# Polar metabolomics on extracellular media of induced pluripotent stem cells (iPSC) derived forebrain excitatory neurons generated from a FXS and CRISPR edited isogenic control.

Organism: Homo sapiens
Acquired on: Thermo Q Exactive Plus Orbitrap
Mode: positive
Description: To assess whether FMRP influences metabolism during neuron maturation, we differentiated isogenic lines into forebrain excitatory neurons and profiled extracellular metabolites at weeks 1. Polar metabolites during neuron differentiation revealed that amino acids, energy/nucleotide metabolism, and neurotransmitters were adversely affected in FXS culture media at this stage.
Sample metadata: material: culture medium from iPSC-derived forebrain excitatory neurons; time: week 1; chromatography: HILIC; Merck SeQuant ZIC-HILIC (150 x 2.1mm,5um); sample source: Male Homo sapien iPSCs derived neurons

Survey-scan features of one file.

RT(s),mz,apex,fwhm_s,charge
557,123.040,1.0e6,19,1
560,130.159,8.8e5,12,-
561,111.092,6.4e5,91,-
564,123.041,9.4e5,33,-
568,136.062,1.0e6,20,-
568,90.092,7.3e5,10,-
568,112.087,5.6e5,39,-
571,241.031,7.4e5,15,1
576,214.082,1.8e6,15,1
576,72.081,9.9e5,6,-
577,132.102,2.0e6,20,-
577,95.061,8.0e5,26,-
577,139.123,7.9e5,20,-
578,88.076,3.2e6,113,-
578,309.165,8.4e5,13,1
578,111.092,6.6e5,15,-
578,104.071,6.1e5,16,-
580,130.159,8.4e5,26,-
584,239.014,1.1e6,33,-
586,130.159,7.4e5,9,-
587,74.097,6.6e6,35,-
587,111.056,3.0e6,42,-
587,95.061,7.7e5,41,-
587,111.092,6.4e5,9,-
589,104.107,4.6e6,6,-
589,116.071,2.8e6,9,-
589,132.102,2.4e6,7,-
589,86.097,1.6e6,68,-
589,130.159,8.5e5,12,-
590,136.062,8.6e5,12,-
596,104.107,3.2e7,6,-
597,171.149,2.3e6,77,-
597,132.102,1.7e6,9,-
597,131.118,1.7e6,23,-
599,136.062,7.9e5,12,-
600,104.107,7.2e7,4,-
602,74.097,7.2e6,22,-
602,72.081,1.1e6,38,-
602,90.092,6.4e5,20,-
607,104.107,1.1e8,4,-
607,123.041,1.0e6,12,1
607,128.954,6.0e5,57,-
609,139.123,8.8e5,30,-
610,104.107,1.1e8,19,1
612,337.171,2.8e6,13,1
612,123.040,1.0e6,26,-
613,110.072,2.7e6,12,-
615,74.097,6.5e6,7,-
616,86.097,1.2e6,16,-
618,72.081,9.7e5,20,-
618,130.159,8.3e5,23,-
618,90.092,6.7e5,6,-
619,111.092,7.1e5,38,-
621,132.102,1.8e6,9,-
621,136.062,7.0e5,32,-
621,119.090,6.2e5,76,-
622,265.112,1.4e7,30,1
622,122.071,5.4e6,32,1
625,86.097,1.3e6,140,-
626,144.048,2.3e6,31,-
626,90.092,6.1e5,12,-
628,74.097,6.8e6,10,-
631,130.159,8.8e5,29,-
632,74.097,7.7e6,10,1
632,88.076,3.3e6,22,-
632,123.040,1.1e6,20,1
632,140.082,1.1e6,35,1
632,111.056,6.9e5,15,-
638,132.102,1.5e6,7,-
642,136.062,7.0e5,20,-
647,123.040,1.1e6,10,-
650,111.056,5.5e5,37,-
654,110.072,1.6e6,54,-
655,88.076,3.0e6,25,-
655,111.092,7.1e5,19,-
657,90.092,7.0e5,13,-
658,116.071,2.3e6,52,-
664,130.159,8.7e5,26,-
666,132.102,1.4e6,19,-
666,136.062,7.1e5,7,-
670,90.092,6.3e5,7,-
672,74.097,8.4e6,38,1
673,130.159,8.5e5,10,-
677,123.041,1.0e6,15,1
679,132.102,1.3e6,19,-
682,111.092,7.3e5,6,-
685,74.097,7.8e6,7,-
692,132.102,1.3e6,22,-
698,136.062,6.4e5,31,-
699,130.159,8.5e5,36,-
701,74.097,8.5e6,6,-
705,74.097,9.3e6,38,1
705,88.076,2.9e6,28,-
705,72.081,9.3e5,122,-
707,90.092,6.1e5,7,-
708,116.071,2.9e6,84,-
709,111.092,7.5e5,36,-
711,132.102,1.1e6,9,-
715,90.092,5.6e5,15,-
723,74.097,9.0e6,6,1
